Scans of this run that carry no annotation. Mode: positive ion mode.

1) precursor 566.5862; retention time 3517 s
268.3005 1
296.2956 3
296.3315 23
300.3264 3
310.3110 23
314.3064 1
338.3422 1
548.5775 12
566.5872 100

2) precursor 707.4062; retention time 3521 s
184.0991 5
322.0187 35
323.1621 13
333.3911 11
334.3823 26
351.3698 46
352.3822 100
689.7980 5
690.8375 24
691.4816 54

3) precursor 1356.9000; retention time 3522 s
566.7192 4
568.6763 11
569.7545 4
772.8638 3
788.7263 100
789.7385 81
790.7440 27
791.7916 5

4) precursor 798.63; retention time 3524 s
184.0400 100
185.0266 13
656.6589 6
657.5941 16

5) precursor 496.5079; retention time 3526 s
123.0986 7
167.1576 8
422.5095 10
440.3810 4
461.4927 100
478.5859 19
479.5862 49

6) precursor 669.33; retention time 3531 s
283.2635 100
284.2669 6
311.2946 100
312.2980 7

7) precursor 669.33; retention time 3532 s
283.3316 91
284.2921 16
295.2996 5
311.3546 100
312.3227 20
557.4825 4
613.5403 33
650.7617 3
651.7358 4
652.4025 4

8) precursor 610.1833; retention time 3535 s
149.0450 14
221.0847 29
239.0951 11
266.9994 8
281.0513 17
285.0098 24
299.0620 17
344.9770 4
355.0703 100
400.9852 14
415.0370 9
418.9956 6

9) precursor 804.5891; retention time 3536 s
91.0540 10
93.0697 10
95.0854 11
105.0698 8
107.0855 8
109.1012 6
117.0699 5
119.0855 10
121.1013 10
131.0857 8
133.1013 9
135.1169 6
145.1014 6
147.1171 5
159.1171 4
161.1327 4
173.1327 3
184.0736 13
292.3002 7
309.2793 7
320.3315 13
361.2741 3
387.2898 100
389.3057 12
390.2770 11
415.3210 32
418.3087 23

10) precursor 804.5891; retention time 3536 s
387.3592 36
389.4594 5
390.3319 47
415.4109 19
416.3868 11
418.3519 100
444.3870 8
619.6602 7
663.6668 14
786.7261 20

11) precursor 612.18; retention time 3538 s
149.0452 23
151.0414 5
167.0559 4
221.0847 31
222.0851 9
223.0812 13
239.0954 13
241.0914 5
264.2685 10
266.9997 7
268.9963 5
281.0513 15
282.0520 8
283.0487 11
285.0098 22
286.0102 8
287.0074 16
299.0620 13
300.0626 6
301.0592 10
355.0705 62
356.0710 39
357.0683 100
400.9843 6
401.9858 6
402.9832 17
417.0355 12
420.9952 6

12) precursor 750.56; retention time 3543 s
184.1748 8
361.3433 13
364.4373 28
387.3318 19
390.3668 69
565.6159 4
606.8274 15
607.6532 43
608.6534 30
609.6233 100
615.7585 4
652.7684 3
663.5491 51
664.6037 10
690.7643 4
704.5899 3
707.6089 21
732.7254 22
733.9617 4

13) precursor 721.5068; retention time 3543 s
125.0006 4
142.9024 4
182.0755 4
184.0736 100
185.0770 17
186.0780 9
224.0564 4
258.9265 4
321.1009 4
429.3149 3
495.2577 8
551.3326 4
581.5433 22
607.3933 7
629.2926 4
644.7197 4

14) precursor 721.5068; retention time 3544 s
184.1568 49
185.1013 14
186.1376 3
451.4453 10
579.6108 25
580.5687 50
581.6147 100
662.5823 4
663.6010 49
704.6579 5
705.6534 9

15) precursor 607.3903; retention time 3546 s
383.1410 6
439.2037 37
495.2664 100
551.3297 17

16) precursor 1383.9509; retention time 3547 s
730.2885 3
810.6356 4
815.7992 5
818.7878 7
901.6498 8
1020.9777 100
1182.9130 46
1183.5862 9
1352.7360 3

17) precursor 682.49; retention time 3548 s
253.1914 3
269.2109 5
314.0891 5
397.2738 8
400.4581 6
409.4091 7
411.4643 11
437.5349 4
507.6047 11
535.6381 14
547.0171 4
549.6918 25
565.6599 3
624.7823 3
625.6100 11
626.5894 12
627.8666 4
664.0001 7
664.7922 33
665.6426 100
674.1700 11
677.2334 3

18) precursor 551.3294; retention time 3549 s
383.1414 12
439.2039 56
440.2076 7
495.2665 100
496.2697 15
551.3300 7

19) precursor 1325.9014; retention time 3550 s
327.1669 4
383.1434 4
439.2194 9
440.2621 5
495.2555 34
496.2886 19
551.3508 28
552.3685 19
607.4122 39
608.4333 27
663.5189 100
664.5002 92

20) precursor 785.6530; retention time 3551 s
184.0999 100
644.6993 17
767.7508 19

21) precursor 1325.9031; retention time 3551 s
439.2525 7
495.3295 27
551.3987 26
607.4975 36
663.5530 100

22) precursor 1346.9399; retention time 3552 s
497.4702 4
523.3180 6
602.8412 5
609.7643 4
638.8154 26
639.8718 35
641.7162 5
656.8176 33
657.8132 55
658.8917 4
777.9664 3
819.8657 14
860.0125 10
981.0817 12
981.9827 53
1077.8746 5
1143.1898 19
1143.9960 100
1185.1095 7

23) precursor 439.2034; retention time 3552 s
327.0789 100
328.0825 13
383.1415 94
384.1451 16
439.2044 34

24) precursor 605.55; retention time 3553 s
93.0698 1
95.0855 12
97.1011 7
107.0855 1
109.1013 9
111.1169 5
121.1014 5
123.1170 5
125.1329 1
135.1171 5
137.1329 3
149.1329 3
151.1484 2
153.1279 1
163.1486 1
165.1641 2
177.1641 1
179.1799 1
247.2425 4
249.2582 1
265.2532 11
267.2688 5
605.5515 100

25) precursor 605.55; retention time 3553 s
135.1132 7
137.1073 6
149.1366 7
163.1565 5
165.2090 5
179.1904 3
247.2494 19
265.2560 100
267.2531 36
321.2868 21
323.3715 4
531.5688 17
549.4655 6
587.6122 3

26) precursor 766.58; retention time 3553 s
361.3455 8
378.3141 100
379.0697 3
389.3680 53
390.3978 4
404.4535 3
406.3799 20
625.7554 10
748.7111 20

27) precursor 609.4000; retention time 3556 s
440.2090 7
441.2094 11
495.2641 5
496.2701 48
497.2726 100
552.3326 12
553.3354 57
609.3974 9

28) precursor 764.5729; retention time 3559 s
184.1241 100
185.1659 20
186.0747 8
264.2564 3
361.3518 6
404.4057 21
579.6176 61
584.7543 3
623.5948 4
663.7421 5
746.7675 7

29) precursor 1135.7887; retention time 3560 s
613.6935 3
630.7076 21
631.6687 50
648.7598 3
649.6622 11
793.7768 7
955.8382 14
973.7722 12
1117.9165 100

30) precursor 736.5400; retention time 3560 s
184.0736 100
185.0774 20
186.0780 7
266.2845 12
283.2639 5
284.2677 4
294.3170 6
295.3194 3
551.3297 7
607.3914 10
663.4556 4

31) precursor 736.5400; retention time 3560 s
184.0449 61
185.0258 11
186.0777 4
266.2896 14
283.3261 14
284.2634 10
294.3686 6
465.4468 5
551.5473 9
595.6174 7
607.4026 10
663.4626 100
701.6322 4
719.6780 9

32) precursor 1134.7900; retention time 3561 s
612.6144 5
630.6973 75
648.6879 10
792.7640 9
810.5560 5
954.8011 21
972.6644 10
1116.8608 100

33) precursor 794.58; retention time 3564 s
120.9660 4
132.1385 8
164.0087 10
184.0737 100
264.2686 4
390.3092 4
631.5659 7
653.5492 30
751.5252 6

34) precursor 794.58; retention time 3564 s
184.0681 19
390.3085 4
404.3004 8
405.3331 9
406.3619 5
609.7090 3
613.6733 6
631.7888 4
639.6331 3
652.8563 6
653.6255 100
734.7108 4
735.6697 5
750.6680 3
751.6197 25
776.7936 3

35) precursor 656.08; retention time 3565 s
145.1245 21
147.1367 9
159.1748 13
163.1752 9
173.1174 11
175.1523 12
185.2034 18
189.0560 15
201.2394 17
203.2325 43
215.2211 22
241.2917 9
267.3065 18
297.3588 23
315.2783 16
341.3653 79
367.4320 46
371.4110 100
372.7106 21
563.7080 9
567.7064 13
581.7525 15
599.5815 35
600.5590 11
619.7465 9
637.8086 100
638.7408 76
639.5771 12

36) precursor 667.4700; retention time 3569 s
385.1472 5
386.1497 5
440.2073 9
441.2103 25
442.2131 36
443.2165 20
496.2691 9
497.2731 44
498.2755 100
499.2787 76
553.3370 5
554.3392 18
555.3414 24
611.4041 3

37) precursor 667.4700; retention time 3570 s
554.3917 10
555.3698 11
609.6017 5
610.4738 35
611.4525 100

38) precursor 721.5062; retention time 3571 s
184.1804 100
185.1442 5
255.2675 19
309.3175 7
409.3682 8
437.3719 7
579.6118 40
580.7332 85
665.4814 20

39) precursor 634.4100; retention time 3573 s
95.0853 100
97.1007 75
130.1543 47
133.0864 66
136.1203 49
153.0952 42
158.8432 47
173.0120 48
227.9511 52
251.0447 52
284.0518 82
390.7857 47
399.0568 52
422.6538 44
432.7632 44
468.3830 48
470.0746 42
507.5286 50
586.9391 46
616.6085 99

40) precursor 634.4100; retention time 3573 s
265.3165 9
266.2976 5
269.1318 3
287.3441 11
293.3098 6
310.3571 4
313.3559 45
335.1991 3
351.0649 5
361.3577 7
578.7711 4
598.6609 3
599.6548 8
616.6275 53
617.5805 100

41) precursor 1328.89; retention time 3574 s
383.2957 3
384.1654 3
439.2627 8
440.3273 13
441.3091 3
495.3302 27
496.3065 41
497.4116 20
498.3279 6
551.4880 24
552.4244 33
553.5052 20
554.4140 8
607.4686 25
608.5110 37
609.5251 52
610.5688 8
663.5852 43
664.5939 99
665.5792 100
666.5670 43

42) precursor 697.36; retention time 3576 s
305.3212 21
323.3287 100
340.0140 29
550.6067 3
678.9598 5
680.2949 72

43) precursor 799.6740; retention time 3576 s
184.0631 100
185.0483 11
757.6535 11
781.8026 7
782.8105 10

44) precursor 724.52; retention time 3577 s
311.3176 27
361.3698 42
364.2610 100
609.7315 4
663.5936 18
664.6913 14
665.5897 41
667.5821 9
668.6313 7
681.5949 7
705.8330 3
706.6375 19
707.5685 4

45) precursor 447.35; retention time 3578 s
99.1081 24
141.1143 97
149.0024 9
288.2729 8
289.1451 100
307.2198 40

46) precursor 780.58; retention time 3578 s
95.0854 4
118.1227 3
184.0736 3
292.3003 3
363.2904 8
387.2898 15
388.2932 28
389.2970 19
390.2771 18
391.3213 100
392.2940 4
393.2966 6
417.3363 4
639.5726 13

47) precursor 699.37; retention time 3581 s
280.3338 4
305.3085 24
323.3665 100
324.3237 39
325.3842 50
340.1068 26
341.0452 7
342.0008 25
680.4131 6
681.7887 43
682.4285 100

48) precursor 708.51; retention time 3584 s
495.2666 19
551.3295 69
607.3922 100
663.4542 54

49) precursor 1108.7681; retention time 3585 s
264.3250 5
586.5837 4
604.5865 59
622.6915 8
766.7556 7
928.7703 25
946.1144 3
946.8387 10
1090.7789 100

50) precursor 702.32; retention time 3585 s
184.0745 1
281.2483 1
309.2787 1
311.2575 3
313.2741 15
339.2893 24
364.2611 4
390.2769 2
392.2946 1
702.3220 100

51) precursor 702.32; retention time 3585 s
281.2884 4
309.3496 5
313.2842 11
339.2570 26
364.2659 100
390.3159 64
392.3353 14
683.7326 11
684.6320 42
685.5792 10

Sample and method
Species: Homo sapiens
MS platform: LTQ Orbitrap Velos
Preparation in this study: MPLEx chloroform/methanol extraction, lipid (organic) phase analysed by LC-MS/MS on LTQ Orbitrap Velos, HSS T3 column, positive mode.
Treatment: mock infection
Time: 36 h
Method: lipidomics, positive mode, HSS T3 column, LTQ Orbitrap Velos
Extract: MPLEx chloroform phase (lipids)
Material: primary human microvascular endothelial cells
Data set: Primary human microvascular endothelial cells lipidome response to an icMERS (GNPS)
